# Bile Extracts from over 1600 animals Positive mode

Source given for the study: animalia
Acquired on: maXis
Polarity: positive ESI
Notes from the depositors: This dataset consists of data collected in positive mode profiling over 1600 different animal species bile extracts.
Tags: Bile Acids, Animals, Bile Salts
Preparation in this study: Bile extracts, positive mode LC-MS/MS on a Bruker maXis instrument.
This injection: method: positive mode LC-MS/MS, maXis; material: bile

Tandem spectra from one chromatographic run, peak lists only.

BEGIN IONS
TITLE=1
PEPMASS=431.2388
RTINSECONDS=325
107.093 5
117.077 6
119.086 12
124.056 5
130.061 5
135.077 15
136.090 5
145.103 5
177.020 6
184.057 9
184.077 19
185.077 5
229.125 5
247.130 5
256.154 5
257.043 5
429.225 14
431.240 100
END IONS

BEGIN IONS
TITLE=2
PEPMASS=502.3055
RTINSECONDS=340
104.112 37
121.107 4
125.000 6
140.069 5
146.986 15
164.989 5
184.074 36
299.261 5
361.273 20
362.253 6
443.249 100
444.256 24
445.230 9
END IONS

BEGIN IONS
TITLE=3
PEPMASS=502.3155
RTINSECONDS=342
104.112 56
109.102 7
116.057 6
125.003 7
140.068 15
146.985 26
164.997 6
184.076 78
202.172 7
330.238 6
361.261 10
443.147 6
443.195 23
443.251 100
444.250 17
445.236 9
457.220 8
502.323 14
END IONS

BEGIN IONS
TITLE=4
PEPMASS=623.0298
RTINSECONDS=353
125.994 6
289.942 6
291.936 5
331.954 15
351.960 9
393.967 20
413.972 13
415.971 18
455.984 22
457.987 7
475.936 6
475.996 20
477.989 41
478.997 7
540.005 97
541.010 9
558.019 32
623.031 100
END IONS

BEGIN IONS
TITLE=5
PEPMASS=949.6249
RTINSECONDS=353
104.110 17
184.075 38
459.249 4
478.337 8
496.337 100
497.341 26
498.345 6
518.324 6
END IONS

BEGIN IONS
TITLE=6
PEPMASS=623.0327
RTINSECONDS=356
289.943 6
291.938 5
329.952 6
331.953 12
349.966 6
351.959 8
353.952 5
393.967 21
413.978 15
415.975 16
455.987 20
457.986 9
475.992 23
477.989 41
540.004 100
541.008 14
558.017 34
623.031 91
END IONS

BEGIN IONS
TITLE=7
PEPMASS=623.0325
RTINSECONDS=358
188.094 5
289.940 9
331.951 9
351.959 9
353.947 5
373.966 5
393.968 21
413.978 15
415.971 13
455.986 22
457.983 7
475.992 20
477.986 43
478.985 6
540.006 99
541.009 15
558.013 35
623.032 100
END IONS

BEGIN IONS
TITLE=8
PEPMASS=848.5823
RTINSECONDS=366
104.111 47
184.076 30
327.280 5
339.288 7
443.254 25
444.234 5
445.167 6
445.266 81
446.268 20
447.250 7
447.284 5
502.327 17
503.334 7
504.235 10
504.342 100
505.284 6
505.343 28
532.329 7
END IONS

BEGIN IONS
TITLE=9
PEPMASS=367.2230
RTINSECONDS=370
107.091 7
114.065 9
135.078 7
137.110 7
147.111 8
157.101 12
219.206 8
309.281 20
320.271 7
324.328 30
325.328 14
347.222 7
347.257 16
348.263 8
365.133 56
365.181 7
365.213 17
365.269 100
END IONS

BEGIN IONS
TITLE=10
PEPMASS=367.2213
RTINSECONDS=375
110.099 14
117.074 15
145.101 28
147.117 14
175.136 12
187.153 12
266.267 17
271.168 11
275.139 25
292.304 16
293.306 26
309.279 39
324.318 12
334.318 100
335.308 12
335.330 16
365.135 54
365.207 12
END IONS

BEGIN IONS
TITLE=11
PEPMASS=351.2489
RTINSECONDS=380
95.094 84
121.105 100
177.143 76
END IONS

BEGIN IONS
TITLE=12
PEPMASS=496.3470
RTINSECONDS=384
104.111 21
124.999 11
184.075 100
185.077 8
294.317 5
313.267 9
355.316 6
END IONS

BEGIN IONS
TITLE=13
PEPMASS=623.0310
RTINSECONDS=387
184.074 9
269.936 5
287.947 6
289.943 11
331.950 12
333.946 6
351.959 9
393.970 29
413.979 16
415.973 20
455.983 20
457.982 10
475.991 24
477.990 40
540.004 100
541.008 12
558.016 33
623.034 90
END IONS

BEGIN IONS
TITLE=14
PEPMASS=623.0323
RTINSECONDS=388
184.075 20
289.943 8
319.221 8
329.955 6
331.952 12
351.958 8
353.959 7
393.971 29
413.976 15
415.967 13
455.983 19
475.992 28
477.984 36
540.006 100
541.006 13
558.018 35
559.018 6
623.033 92
END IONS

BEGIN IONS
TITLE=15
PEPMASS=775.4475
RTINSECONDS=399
159.009 40
184.076 10
263.201 6
313.178 47
314.179 9
399.215 100
400.221 22
401.212 9
END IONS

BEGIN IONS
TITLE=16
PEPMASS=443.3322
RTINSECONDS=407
184.069 4
441.293 94
443.332 100
END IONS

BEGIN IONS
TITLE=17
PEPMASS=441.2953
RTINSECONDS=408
119.059 2
133.103 3
147.999 2
167.054 1
184.080 3
204.079 2
222.098 1
266.295 2
271.264 1
284.105 2
294.255 2
295.184 3
311.142 2
332.184 2
343.235 1
378.239 2
382.295 2
441.295 100
END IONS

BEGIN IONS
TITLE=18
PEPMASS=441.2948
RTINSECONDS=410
127.006 6
184.072 15
185.104 9
205.102 6
209.175 6
222.153 6
231.028 6
243.063 7
253.195 6
259.052 9
284.285 6
305.216 6
367.395 6
441.296 100
END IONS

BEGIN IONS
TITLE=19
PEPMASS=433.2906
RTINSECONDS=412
184.075 7
229.105 8
229.118 8
319.198 4
341.176 6
369.237 100
370.204 7
370.243 17
371.247 8
401.260 25
402.261 8
403.274 4
431.301 6
433.293 39
END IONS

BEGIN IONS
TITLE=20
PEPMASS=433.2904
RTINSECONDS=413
341.172 6
347.253 5
369.238 100
370.231 13
401.261 23
402.270 7
402.345 5
431.244 6
433.294 36
END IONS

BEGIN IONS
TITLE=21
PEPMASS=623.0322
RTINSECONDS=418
289.941 7
290.926 6
331.953 17
347.193 6
351.960 8
353.954 7
393.967 17
413.977 18
415.970 15
455.982 19
457.977 6
475.992 26
477.989 39
478.986 6
540.004 99
541.014 12
558.016 34
623.032 100
END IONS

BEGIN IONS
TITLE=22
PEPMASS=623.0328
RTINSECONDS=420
125.995 6
204.972 5
289.944 8
290.929 6
331.952 12
351.955 11
353.957 6
393.971 26
413.976 17
415.971 16
455.985 25
457.983 8
475.996 28
477.989 42
540.004 96
541.012 15
558.020 40
623.033 100
END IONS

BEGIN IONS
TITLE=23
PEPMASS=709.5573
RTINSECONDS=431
353.264 54
354.270 11
379.279 100
380.283 24
END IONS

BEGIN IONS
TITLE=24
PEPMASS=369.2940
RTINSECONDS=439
105.074 19
131.078 15
135.084 15
135.112 20
147.119 23
158.071 15
349.190 15
367.232 22
367.269 23
369.290 100
END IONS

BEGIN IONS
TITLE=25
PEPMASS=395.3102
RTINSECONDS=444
149.128 3
155.025 4
184.071 15
207.107 3
263.245 3
289.285 3
395.314 100
END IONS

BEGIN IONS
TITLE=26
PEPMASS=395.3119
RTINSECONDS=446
125.067 5
142.952 5
174.994 6
184.074 30
190.089 6
232.125 6
236.227 6
238.214 6
264.267 6
361.264 5
395.307 100
END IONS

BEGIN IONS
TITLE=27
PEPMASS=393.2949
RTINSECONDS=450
149.024 7
157.021 6
158.013 6
173.007 6
174.997 8
185.048 6
189.018 10
190.002 7
198.996 7
222.160 6
251.052 9
327.150 6
328.185 6
329.170 8
347.145 6
391.254 9
391.314 30
393.295 100
END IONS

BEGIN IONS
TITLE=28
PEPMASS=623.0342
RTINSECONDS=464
269.936 5
287.944 5
289.946 8
331.951 12
349.968 5
351.958 11
373.967 5
393.969 28
413.975 15
415.974 14
455.989 20
475.995 17
477.986 44
478.986 7
540.006 91
541.001 9
558.015 32
623.032 100
END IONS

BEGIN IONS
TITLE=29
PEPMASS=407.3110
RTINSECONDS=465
96.080 4
109.104 6
123.080 4
157.167 3
184.071 14
231.117 3
233.134 4
264.267 6
291.156 3
319.262 3
405.308 4
407.312 100
END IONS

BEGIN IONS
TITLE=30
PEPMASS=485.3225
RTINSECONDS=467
104.110 6
107.049 3
171.004 9
184.074 4
185.037 2
189.016 38
190.019 4
197.152 24
198.140 3
198.158 3
207.025 3
329.162 26
330.177 4
345.088 3
345.166 35
346.169 11
483.299 2
485.321 100
END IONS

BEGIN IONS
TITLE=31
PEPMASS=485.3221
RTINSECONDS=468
158.072 4
171.003 8
188.967 5
189.019 43
189.064 4
195.148 4
197.153 18
203.169 5
329.169 26
330.163 7
345.090 5
345.169 34
482.326 5
483.296 6
485.324 100
END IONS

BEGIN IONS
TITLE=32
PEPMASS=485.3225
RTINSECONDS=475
171.007 11
184.063 7
189.017 100
190.021 9
195.136 41
196.143 5
197.110 5
197.153 16
329.170 67
330.161 13
343.128 18
343.152 31
344.149 11
345.161 26
346.174 9
483.234 7
483.308 53
485.318 84
END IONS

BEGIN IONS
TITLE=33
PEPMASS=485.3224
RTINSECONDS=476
140.070 6
170.991 6
189.019 100
189.987 7
190.022 9
195.133 21
197.149 15
209.149 8
257.259 5
329.173 68
330.168 14
343.148 22
345.172 38
346.162 9
389.323 5
405.375 5
483.310 36
485.320 89
END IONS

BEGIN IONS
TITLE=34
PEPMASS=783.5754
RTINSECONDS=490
184.074 47
301.142 6
393.294 100
394.298 24
413.264 58
414.268 15
END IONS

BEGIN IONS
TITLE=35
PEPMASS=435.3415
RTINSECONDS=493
149.046 6
189.162 5
222.152 6
281.178 6
304.298 7
420.341 5
432.308 6
433.348 21
435.341 100
END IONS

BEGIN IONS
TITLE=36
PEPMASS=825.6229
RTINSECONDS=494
184.075 65
185.079 4
301.136 11
413.264 100
414.268 26
415.267 4
435.342 8
END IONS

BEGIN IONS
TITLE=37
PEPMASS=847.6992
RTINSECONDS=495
184.073 17
435.344 100
436.344 26
437.346 5
END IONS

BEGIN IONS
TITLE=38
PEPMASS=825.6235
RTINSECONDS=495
184.074 100
185.075 7
301.142 10
413.262 78
414.266 22
435.335 7
END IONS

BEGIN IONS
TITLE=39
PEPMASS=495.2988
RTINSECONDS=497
184.076 15
190.106 4
208.207 9
268.297 5
350.288 5
387.330 5
453.300 4
493.320 7
493.359 5
493.390 6
495.300 100
END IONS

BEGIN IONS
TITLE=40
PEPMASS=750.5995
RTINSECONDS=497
184.075 61
185.081 5
189.020 7
301.143 9
413.263 100
414.198 5
414.269 19
END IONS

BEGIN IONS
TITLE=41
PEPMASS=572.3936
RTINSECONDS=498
159.122 4
202.123 19
203.128 4
220.139 8
230.109 5
248.126 33
266.140 36
267.145 8
288.116 10
317.176 6
348.133 6
400.245 23
401.248 4
460.262 29
461.269 6
512.363 21
513.370 5
572.392 100
END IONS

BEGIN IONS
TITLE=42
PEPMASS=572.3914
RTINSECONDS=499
175.116 9
202.126 31
220.134 14
230.114 8
248.130 41
266.137 57
267.143 10
288.100 7
288.125 9
317.165 9
348.140 7
400.242 32
460.268 32
461.271 13
512.373 22
513.346 7
513.379 9
572.387 100
END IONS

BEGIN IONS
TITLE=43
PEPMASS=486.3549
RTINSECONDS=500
119.059 3
122.092 3
131.076 3
148.942 3
194.108 4
202.101 7
262.109 11
263.115 4
374.146 4
374.228 69
375.230 9
483.370 3
486.352 100
END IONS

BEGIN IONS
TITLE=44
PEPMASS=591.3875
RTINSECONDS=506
167.069 8
193.050 8
208.202 42
209.209 8
213.073 16
226.219 27
227.226 9
229.070 7
236.235 8
285.130 5
367.126 6
479.253 29
480.261 7
481.280 10
482.277 5
589.425 6
589.475 6
591.385 100
END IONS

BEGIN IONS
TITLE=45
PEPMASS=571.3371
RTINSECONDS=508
104.107 6
184.890 5
243.111 11
248.119 9
266.145 9
283.247 8
284.258 6
284.297 5
311.285 6
313.319 5
348.150 9
443.300 7
449.305 7
460.212 6
460.250 5
488.334 5
512.366 6
571.339 100
END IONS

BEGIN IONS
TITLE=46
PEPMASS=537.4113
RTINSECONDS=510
102.098 4
125.022 4
155.031 4
215.134 6
243.132 5
255.156 16
256.161 4
256.266 4
284.281 4
311.306 9
332.130 5
380.345 4
383.261 5
491.310 4
495.299 4
534.424 5
535.406 5
537.409 100
END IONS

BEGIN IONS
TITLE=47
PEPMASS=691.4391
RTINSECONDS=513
184.074 100
187.075 8
205.087 12
223.096 9
233.084 12
251.090 24
269.103 37
325.165 8
459.257 5
519.291 9
576.352 5
579.311 6
580.321 5
631.420 18
632.424 8
688.476 9
689.486 10
691.438 71
END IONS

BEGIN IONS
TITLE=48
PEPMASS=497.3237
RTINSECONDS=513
107.068 3
166.095 3
180.076 4
184.075 11
243.106 4
494.526 6
495.300 4
495.376 4
495.576 5
497.319 100
END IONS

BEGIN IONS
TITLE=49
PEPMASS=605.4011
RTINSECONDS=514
161.063 6
179.073 10
189.052 4
197.086 9
207.067 16
225.074 53
226.081 6
321.131 5
381.148 7
433.250 12
434.250 4
493.271 18
494.265 5
494.293 4
545.376 21
546.379 9
603.428 4
605.401 100
END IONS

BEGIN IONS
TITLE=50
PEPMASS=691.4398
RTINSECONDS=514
184.075 100
185.077 7
187.078 5
205.087 8
233.082 9
251.090 39
269.103 29
270.107 5
308.153 7
519.290 5
571.384 5
628.452 5
631.430 8
632.421 9
688.480 16
689.482 16
691.443 45
END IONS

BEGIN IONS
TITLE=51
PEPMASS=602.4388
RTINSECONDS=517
161.062 10
179.072 16
197.082 9
207.064 17
225.076 77
378.157 7
433.260 15
434.252 7
488.297 13
489.311 8
490.233 7
490.312 23
491.318 11
493.271 22
545.388 27
546.360 8
600.416 27
602.440 100
END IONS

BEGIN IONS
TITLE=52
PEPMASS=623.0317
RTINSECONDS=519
236.239 9
289.944 9
323.185 11
331.951 15
352.946 6
393.969 27
413.974 19
415.972 12
455.996 15
457.983 11
475.994 22
477.989 42
540.003 94
540.999 12
558.022 28
559.019 7
621.427 8
623.033 100
END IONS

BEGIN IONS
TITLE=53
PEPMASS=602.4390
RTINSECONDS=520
179.066 10
207.065 10
225.075 43
321.135 10
378.194 12
433.256 18
463.369 16
464.379 13
489.279 7
490.311 25
492.319 8
493.266 28
545.372 21
552.415 10
570.431 11
599.421 10
600.423 35
602.444 100
END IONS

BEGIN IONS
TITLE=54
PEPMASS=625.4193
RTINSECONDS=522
323.198 6
475.995 4
477.993 9
540.008 15
541.009 4
558.009 7
621.914 6
622.030 100
623.032 28
END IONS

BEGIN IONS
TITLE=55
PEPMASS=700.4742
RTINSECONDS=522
226.951 6
228.145 7
246.148 7
256.133 11
257.140 8
274.142 9
292.148 9
302.135 11
320.150 40
515.468 6
528.326 17
529.327 6
588.356 15
640.456 19
641.453 10
642.464 6
697.494 7
700.474 100
END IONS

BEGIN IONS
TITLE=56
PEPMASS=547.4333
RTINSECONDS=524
97.109 3
104.112 3
129.057 3
144.074 3
147.111 3
161.129 3
226.877 4
295.189 3
477.296 3
485.320 3
544.405 3
545.222 3
545.283 4
545.325 4
545.403 7
545.459 6
547.431 100
END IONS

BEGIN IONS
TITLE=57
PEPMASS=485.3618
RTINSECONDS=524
193.201 6
208.206 12
283.249 5
466.475 6
483.409 6
485.359 100
END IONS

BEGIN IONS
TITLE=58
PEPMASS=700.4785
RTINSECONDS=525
146.982 8
184.074 20
226.958 15
236.238 11
246.154 7
264.272 17
320.144 19
397.230 7
416.195 10
528.327 26
565.426 8
588.348 12
589.372 9
640.448 22
697.479 11
698.453 8
698.492 12
700.480 100
END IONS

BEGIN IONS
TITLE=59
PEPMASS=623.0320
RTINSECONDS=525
236.237 100
237.243 21
254.248 16
289.945 12
323.191 7
331.952 12
351.962 9
393.973 28
413.948 9
413.981 14
415.973 17
455.986 20
475.987 25
477.990 42
540.002 85
541.006 16
558.021 41
623.033 93
END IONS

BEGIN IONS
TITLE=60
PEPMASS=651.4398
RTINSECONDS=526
321.200 11
323.194 66
324.199 28
325.211 34
326.213 11
347.139 10
347.196 59
348.200 28
349.215 100
350.192 15
350.227 20
351.233 33
352.235 12
367.212 10
371.221 27
397.241 25
649.477 51
651.442 12
END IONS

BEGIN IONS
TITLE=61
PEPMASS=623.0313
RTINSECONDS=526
204.971 8
208.207 10
236.235 76
237.239 25
254.248 13
289.945 12
331.955 12
351.961 10
393.970 34
413.968 18
415.976 24
455.982 20
475.993 26
477.986 36
540.006 100
541.011 8
558.015 29
623.032 86
END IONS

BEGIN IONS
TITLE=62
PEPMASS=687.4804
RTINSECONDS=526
129.089 5
184.076 100
347.204 10
349.197 21
350.167 5
405.176 5
405.216 8
684.479 6
685.365 7
685.418 13
687.486 77
END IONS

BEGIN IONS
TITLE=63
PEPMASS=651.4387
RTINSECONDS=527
129.074 19
323.173 19
323.204 43
324.197 20
325.211 29
326.213 15
347.193 36
349.214 100
350.215 31
351.228 28
371.214 52
372.215 18
397.229 19
398.209 18
648.484 20
649.421 36
649.471 48
651.439 20
END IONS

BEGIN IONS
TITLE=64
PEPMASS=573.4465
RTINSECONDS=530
104.988 10
105.005 24
109.104 12
200.945 13
253.144 12
291.152 10
295.142 14
295.186 46
296.179 12
307.179 13
317.207 15
319.229 21
325.218 16
533.399 15
571.405 32
571.445 25
571.503 14
573.448 100
END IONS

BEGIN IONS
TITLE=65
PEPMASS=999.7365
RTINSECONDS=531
313.179 56
314.183 9
553.388 100
554.391 34
555.389 11
END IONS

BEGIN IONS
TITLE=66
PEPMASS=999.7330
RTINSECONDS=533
263.198 5
313.179 66
314.183 11
553.388 100
554.394 31
555.389 10
END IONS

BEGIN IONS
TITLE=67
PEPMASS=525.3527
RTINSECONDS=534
129.049 1
243.081 1
296.333 2
356.258 1
405.334 1
483.329 1
522.521 1
522.601 6
523.348 1
523.426 11
523.589 2
525.354 100
END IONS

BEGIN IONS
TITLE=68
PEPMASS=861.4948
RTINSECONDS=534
142.939 4
193.123 1
313.182 2
320.126 1
322.192 1
383.187 2
411.323 2
469.304 1
553.388 2
677.555 1
678.470 1
741.559 1
742.560 2
858.533 1
859.488 3
859.594 1
859.634 2
861.491 100
END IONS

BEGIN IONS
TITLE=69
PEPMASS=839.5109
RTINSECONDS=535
146.984 4
184.077 8
719.560 6
723.521 9
741.546 28
742.541 12
759.435 9
759.551 100
760.557 52
761.549 11
END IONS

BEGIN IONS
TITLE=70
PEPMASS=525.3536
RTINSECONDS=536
523.430 100
525.355 42
END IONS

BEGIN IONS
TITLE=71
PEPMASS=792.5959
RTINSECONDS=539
124.999 1
146.983 1
184.073 14
185.071 1
428.262 1
612.535 1
789.558 1
790.532 1
790.567 1
790.642 1
792.596 100
END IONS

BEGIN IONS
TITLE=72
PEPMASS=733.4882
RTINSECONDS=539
184.074 24
207.096 8
233.081 28
251.088 15
257.097 14
261.069 9
279.088 44
280.084 8
297.097 51
298.099 11
561.333 10
621.364 8
673.462 17
674.469 11
675.451 9
730.524 16
731.515 26
733.485 100
END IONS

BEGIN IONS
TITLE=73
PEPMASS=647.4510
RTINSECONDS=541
211.058 3
213.076 5
229.072 2
335.217 2
363.195 5
365.208 8
366.199 2
423.200 5
461.214 2
477.307 2
535.182 2
535.210 2
535.321 21
536.332 9
537.316 4
589.436 2
645.458 10
647.449 100
END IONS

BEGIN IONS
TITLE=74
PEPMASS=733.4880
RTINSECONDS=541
184.074 50
205.085 14
207.091 9
233.075 14
239.091 14
251.086 11
257.103 9
261.076 16
279.087 44
294.130 10
297.093 30
298.095 11
621.371 9
673.475 11
730.497 15
730.533 16
731.531 30
733.486 100
END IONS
